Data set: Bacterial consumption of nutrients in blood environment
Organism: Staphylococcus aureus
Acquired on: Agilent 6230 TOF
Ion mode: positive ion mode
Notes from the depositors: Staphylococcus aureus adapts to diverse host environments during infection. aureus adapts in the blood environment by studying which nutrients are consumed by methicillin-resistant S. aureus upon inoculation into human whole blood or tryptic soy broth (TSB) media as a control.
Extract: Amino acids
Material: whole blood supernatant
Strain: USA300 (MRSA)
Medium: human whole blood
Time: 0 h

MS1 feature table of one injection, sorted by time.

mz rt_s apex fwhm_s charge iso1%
452.383 169 9.8e3 16 - -
145.046 169 9.1e3 6 - -
990.178 170 1.9e4 10 1 30
570.459 170 1.9e4 192 - -
740.151 171 2.0e4 10 - -
865.164 171 1.8e4 9 - -
395.216 171 9.4e3 12 - -
615.138 172 2.3e4 9 1 36
288.079 172 1.7e4 12 - -
248.073 172 1.5e4 9 - -
450.416 172 1.3e4 76 - -
512.418 172 1.2e4 181 - -
593.157 172 1.2e4 10 - -
472.112 172 1.1e4 109 - -
957.255 173 1.8e4 6 - -
206.050 173 1.7e4 37 - -
298.120 173 1.6e4 10 - -
312.118 173 1.5e4 22 - -
381.085 173 1.2e4 9 - -
1082.263 173 1.2e4 6 - -
145.048 173 1.2e4 6 - -
506.243 173 1.1e4 9 - -
246.220 173 1.0e4 5 - -
472.197 173 9.0e3 26 - -
344.233 174 2.7e4 31 - -
366.119 174 2.3e4 5 - -
261.041 174 2.2e4 9 - -
468.117 174 1.8e4 71 - -
395.359 174 1.2e4 186 - -
832.237 174 1.1e4 5 - -
441.211 174 1.1e4 5 - -
260.170 174 8.1e3 41 - -
438.302 175 2.6e4 10 1 27
360.163 175 2.1e4 6 - -
388.259 175 1.9e4 13 - -
512.112 175 1.1e4 6 - -
707.230 175 1.1e4 9 - -
128.107 175 9.2e3 103 - -
206.137 175 8.4e3 21 - -
452.392 175 8.0e3 4 - -
450.314 175 8.0e3 47 - -
526.292 176 3.6e4 9 1 32
391.212 176 2.3e4 18 - -
711.096 176 1.4e4 158 - -
229.124 176 1.3e4 5 - -
528.309 176 1.1e4 12 - -
115.087 176 1.1e4 68 - -
827.210 177 1.6e4 105 1 33
540.324 177 1.4e4 147 - -
490.223 177 1.1e4 33 - -
539.339 177 1.0e4 44 - -
423.224 177 9.7e3 22 - -
339.201 177 9.4e3 8 - -
243.138 177 8.8e3 6 - -
660.314 177 8.1e3 87 - -
206.099 178 1.3e4 15 - -
1041.445 178 1.2e4 229 - -
578.390 178 1.1e4 169 - -
490.125 178 8.7e3 9 - -
588.473 179 2.7e4 107 - -
230.118 179 2.1e4 11 - -
216.197 179 2.1e4 90 - -
826.220 179 1.3e4 193 - -
263.143 179 1.1e4 10 - -
753.381 179 9.3e3 13 - -
351.185 179 8.5e3 20 - -
482.406 180 3.0e4 181 - -
181.103 180 2.5e4 17 - -
198.057 180 1.6e4 25 - -
277.095 180 1.3e4 17 - -
441.107 180 1.1e4 12 - -
518.348 180 1.0e4 80 - -
596.278 180 9.8e3 109 - -
144.119 180 9.7e3 52 - -
193.155 180 9.6e3 13 - -
775.360 180 9.5e3 10 - -
542.234 180 8.4e3 16 - -
952.392 180 8.0e3 186 - -
504.312 181 2.4e4 12 1 44
541.240 181 1.3e4 136 - -
589.466 181 1.3e4 109 - -
524.275 181 1.3e4 9 - -
413.303 181 1.0e4 8 - -
466.339 181 8.9e3 7 - -
259.221 182 2.7e4 7 - -
295.289 182 1.2e4 85 - -
226.122 182 1.2e4 9 - -
427.219 182 7.7e3 31 - -
226.181 183 1.2e4 61 - -
238.089 183 8.7e3 7 - -
441.246 183 7.7e3 6 - -
563.235 184 1.1e4 35 - -
142.103 184 1.0e4 38 - -
466.331 184 9.5e3 13 - -
305.160 185 2.1e4 9 - -
501.199 185 1.9e4 18 - -
523.189 185 1.3e4 37 - -
391.288 187 1.5e4 86 1 39
540.215 187 1.5e4 139 - -
297.290 187 1.3e4 103 - -
518.338 187 9.3e3 24 - -
265.151 187 8.9e3 6 - -
74.060 188 3.7e4 94 - -
500.279 188 3.2e4 12 - -
243.115 188 2.6e4 8 - -
610.627 188 2.1e4 117 - -
881.361 188 1.4e4 17 - -
501.273 188 1.2e4 14 - -
382.272 188 1.0e4 14 - -
265.096 189 2.1e4 11 - -
355.149 189 1.5e4 11 - -
399.192 189 9.5e3 34 - -
636.265 189 9.3e3 24 - -
369.250 190 1.0e4 31 - -
542.227 190 9.0e3 80 - -
279.167 191 2.2e4 112 - -
349.160 191 1.3e4 7 - -
539.352 191 9.9e3 8 - -
152.076 191 9.2e3 12 - -
638.657 191 8.4e3 112 - -
590.443 191 7.7e3 44 - -
769.155 192 2.9e4 186 1 37
476.296 192 2.2e4 5 - -
280.157 192 1.5e4 6 - -
377.185 192 1.2e4 21 - -
379.127 192 1.0e4 7 - -
441.252 192 8.1e3 16 - -
823.222 193 3.4e4 190 - -
426.215 193 2.4e4 142 - -
237.092 193 1.4e4 32 - -
340.346 193 1.0e4 102 - -
482.277 194 4.4e4 73 1 36
393.215 194 1.5e4 16 - -
330.211 194 1.2e4 41 - -
369.259 194 1.0e4 9 - -
452.393 194 8.0e3 20 - -
499.087 195 1.1e4 11 - -
289.152 195 8.1e3 17 - -
336.320 196 1.4e4 181 - -
355.140 196 1.4e4 11 - -
432.285 197 1.4e4 20 - -
881.278 197 1.3e4 17 - -
437.249 197 1.3e4 18 - -
178.059 197 1.1e4 32 - -
423.228 197 9.2e3 18 - -
339.206 197 9.2e3 36 - -
406.384 197 8.1e3 28 - -
736.543 198 3.3e4 101 1 53
135.111 199 1.4e4 33 - -
488.360 199 8.5e3 33 - -
219.084 199 7.9e3 8 - -
475.319 199 7.8e3 9 - -
365.115 200 3.4e4 21 - -
485.265 200 1.8e4 190 - -
430.244 200 1.3e4 36 - -
193.156 200 9.7e3 11 - -
466.334 200 9.1e3 9 - -
838.351 200 9.0e3 181 - -
230.181 201 8.3e3 12 - -
402.234 201 7.9e3 6 - -
259.221 202 2.7e4 9 - -
476.324 202 1.4e4 5 - -
381.240 202 1.1e4 4 - -
208.121 202 8.8e3 10 - -
230.186 202 8.1e3 8 - -
380.260 203 4.8e4 13 - -
406.333 203 1.7e4 31 - -
575.417 203 1.2e4 35 - -
295.182 203 1.1e4 12 - -
189.206 203 8.7e3 120 - -
248.142 203 7.9e3 7 - -
485.069 204 2.3e4 21 - -
279.212 204 1.4e4 150 - -
244.193 204 1.2e4 92 - -
342.325 204 1.0e4 24 - -
115.087 204 8.9e3 6 - -
380.340 205 1.8e4 186 - -
280.166 206 1.1e4 11 - -
305.167 207 2.0e4 112 - -
174.145 207 9.3e3 46 - -
667.216 207 8.8e3 13 - -
441.257 207 8.0e3 14 - -
475.292 208 8.9e3 5 - -
449.194 209 2.7e4 11 1 29
283.057 209 2.2e4 13 - -
304.155 209 1.2e4 8 - -
246.181 209 8.8e3 4 - -
308.108 210 3.0e4 12 - -
374.252 210 2.2e4 13 - -
325.125 210 1.5e4 12 - -
165.144 210 8.9e3 71 - -
265.096 211 2.6e4 11 - -
243.114 211 2.3e4 10 - -
355.150 211 1.6e4 6 - -
511.176 211 1.3e4 6 - -
341.258 211 8.6e3 8 - -
539.355 211 8.0e3 9 - -
382.274 212 1.3e4 6 - -
157.135 212 9.7e3 81 - -
925.398 212 9.5e3 207 - -
260.169 212 8.8e3 39 - -
176.076 213 1.2e4 47 - -
575.423 213 1.1e4 22 - -
365.170 214 9.3e3 14 - -
427.243 214 7.9e3 8 - -
422.232 215 2.4e4 130 1 38
355.145 215 1.6e4 10 - -
377.184 215 9.2e3 15 - -
376.221 215 7.9e3 31 - -
379.201 216 1.9e4 95 - -
473.345 216 1.4e4 129 - -
356.281 216 1.0e4 21 - -
517.371 216 9.7e3 115 - -
423.228 216 9.3e3 12 - -
539.364 216 9.1e3 21 - -
924.015 216 8.1e3 174 - -
430.322 216 7.8e3 69 - -
331.211 217 1.2e4 78 - -
385.347 217 1.2e4 110 - -
614.141 217 8.1e3 60 - -
351.190 217 8.1e3 25 - -
538.376 218 2.4e4 32 - -
437.246 218 1.5e4 18 - -
499.086 218 1.2e4 15 - -
386.175 218 1.0e4 12 - -
352.218 218 9.5e3 12 - -
882.347 218 8.6e3 46 - -
328.287 219 2.1e4 132 - -
273.174 219 1.5e4 80 - -
125.084 219 9.3e3 11 - -
527.168 219 7.8e3 17 - -
487.363 220 2.5e4 139 1 36
429.322 220 2.3e4 131 - -
174.140 220 1.0e4 22 - -
501.375 220 9.3e3 138 - -
172.188 221 2.3e4 140 - -
195.124 221 1.3e4 135 - -
295.205 221 1.2e4 37 - -
575.419 221 1.1e4 68 - -
241.078 221 9.2e3 8 - -
318.236 221 8.3e3 7 - -
531.391 222 1.6e4 146 - -
481.271 222 1.3e4 18 - -
408.343 222 1.1e4 40 - -
399.194 222 1.1e4 59 - -
241.225 222 1.1e4 93 - -
280.163 222 1.0e4 13 - -
293.178 222 9.6e3 37 - -
452.381 222 8.3e3 24 - -
533.402 223 1.8e4 107 - -
330.212 223 1.8e4 29 - -
457.351 223 1.5e4 140 - -
413.312 223 1.4e4 69 - -
299.072 223 9.4e3 10 - -
561.236 224 1.5e4 209 - -
540.443 224 9.9e3 154 - -
155.059 224 8.6e3 11 - -
264.186 224 7.8e3 17 - -
278.215 225 4.7e4 174 - -
369.264 225 1.1e4 16 - -
55.051 225 7.7e3 10 - -
559.520 226 3.6e4 110 1 40
385.295 226 1.8e4 66 - -
349.167 226 1.5e4 46 - -
142.102 226 1.2e4 113 - -
491.300 226 9.2e3 10 - -
372.296 226 8.0e3 16 - -
407.338 226 7.9e3 38 - -
354.229 227 2.4e4 187 - -
430.245 227 1.4e4 29 - -
385.164 227 1.4e4 133 - -
172.042 227 1.0e4 9 - -
150.062 227 1.0e4 9 - -
136.124 227 9.9e3 25 - -
339.208 227 7.7e3 8 - -
99.091 228 1.6e4 93 - -
453.215 228 1.3e4 181 - -
319.237 228 1.2e4 23 - -
223.144 228 1.0e4 6 - -
296.145 228 9.3e3 9 - -
250.180 228 9.3e3 22 - -
415.046 229 4.1e4 179 - -
96.044 229 3.2e4 11 - -
444.340 229 1.5e4 143 - -
165.112 229 1.3e4 24 - -
142.949 229 1.3e4 61 - -
125.076 229 1.0e4 9 - -
247.132 229 8.6e3 14 - -
441.258 229 8.3e3 16 - -
87.055 230 2.9e4 69 - -
297.063 230 1.8e4 118 - -
587.550 230 1.3e4 112 - -
551.359 230 8.4e3 96 - -
722.503 230 8.4e3 155 - -
427.253 230 7.8e3 8 - -
881.342 231 1.5e4 77 - -
341.264 231 1.1e4 54 - -
619.439 231 9.6e3 104 - -
467.123 231 7.7e3 60 - -
600.472 231 7.7e3 132 - -
355.285 232 3.0e4 117 1 38
69.045 232 2.3e4 99 - -
539.372 232 1.0e4 15 - -
224.183 232 8.6e3 24 - -
449.195 233 2.3e4 13 - -
374.252 233 1.7e4 17 - -
749.298 233 1.4e4 227 - -
369.264 233 1.2e4 19 - -
226.177 233 8.6e3 8 - -
339.203 233 7.9e3 24 - -
318.191 234 4.8e4 12 - -
308.108 234 4.5e4 12 - -
511.173 234 2.0e4 7 1 34
235.146 234 1.2e4 120 - -
174.129 234 1.2e4 7 - -
264.181 234 8.6e3 24 - -
370.289 234 8.3e3 20 - -
283.056 235 3.0e4 12 - -
350.329 235 2.7e4 185 - -
325.125 235 1.9e4 17 - -
247.126 235 1.1e4 6 - -
309.127 235 7.7e3 9 - -
408.336 236 1.2e4 17 - -
475.293 236 1.1e4 7 - -
62.054 236 8.7e3 12 - -
457.436 237 1.1e4 132 - -
296.149 237 9.5e3 21 - -
360.981 237 8.8e3 151 - -
314.225 237 8.5e3 20 - -
412.189 237 7.9e3 68 - -
186.060 238 1.8e4 126 - -
344.243 238 1.2e4 17 - -
472.117 238 1.1e4 7 - -
81.988 238 1.0e4 97 - -
416.049 238 9.5e3 173 - -
425.215 238 8.8e3 32 - -
377.209 238 8.8e3 12 - -
141.093 238 8.3e3 38 - -
149.125 238 8.3e3 35 - -
164.090 239 3.7e4 91 - -
111.065 239 2.3e4 121 - -
90.091 239 1.9e4 108 - -
647.120 239 1.5e4 14 - -
825.570 239 1.5e4 12 1 60
423.236 239 9.8e3 29 - -
441.251 239 7.8e3 10 - -
319.236 240 1.1e4 28 - -
709.271 240 1.0e4 11 - -
484.155 240 7.9e3 58 - -
522.208 241 3.2e4 14 1 28
330.221 241 1.0e4 15 - -
882.352 241 8.0e3 24 - -
670.254 241 7.8e3 5 - -
239.227 242 3.3e4 88 1 17
349.173 242 1.4e4 23 - -
125.074 242 1.1e4 11 - -
472.344 242 9.4e3 148 - -
585.122 242 9.3e3 11 - -
169.095 242 9.0e3 83 - -
496.310 242 8.8e3 26 - -
385.299 243 2.0e4 69 - -
210.118 243 8.9e3 26 - -
280.172 243 8.8e3 11 - -
181.106 244 2.2e4 104 - -
215.131 244 1.6e4 94 - -
823.301 244 1.5e4 85 - -
408.340 244 1.1e4 8 - -
417.044 245 2.8e4 177 - -
352.190 245 9.3e3 31 - -
174.084 245 8.2e3 27 - -
65.019 246 4.0e4 88 - -
183.164 246 4.0e4 92 - -
473.107 246 2.7e4 186 - -
108.042 246 1.6e4 88 - -
185.159 246 1.5e4 53 - -
401.321 246 8.6e3 17 - -
293.174 247 9.9e3 87 - -
836.442 247 9.2e3 16 - -
532.401 248 4.6e4 105 - -
440.242 248 2.4e4 150 - -
358.984 248 1.3e4 160 - -
525.290 248 1.1e4 8 - -
110.061 248 1.1e4 90 - -
155.062 248 1.1e4 37 - -
441.265 248 8.6e3 18 - -
539.372 249 8.5e3 8 - -
590.429 249 8.3e3 29 - -
471.109 250 4.2e4 179 - -
140.078 250 3.7e4 89 - -
258.117 250 1.3e4 29 - -
611.630 250 1.0e4 112 - -
924.507 250 8.8e3 26 - -
452.376 250 7.8e3 9 - -
400.337 251 2.9e4 128 - -
197.121 251 2.6e4 85 - -
96.044 251 1.4e4 11 - -
165.107 251 1.2e4 32 - -
881.277 251 1.1e4 8 - -
210.119 251 9.5e3 12 - -
149.067 251 8.1e3 12 - -
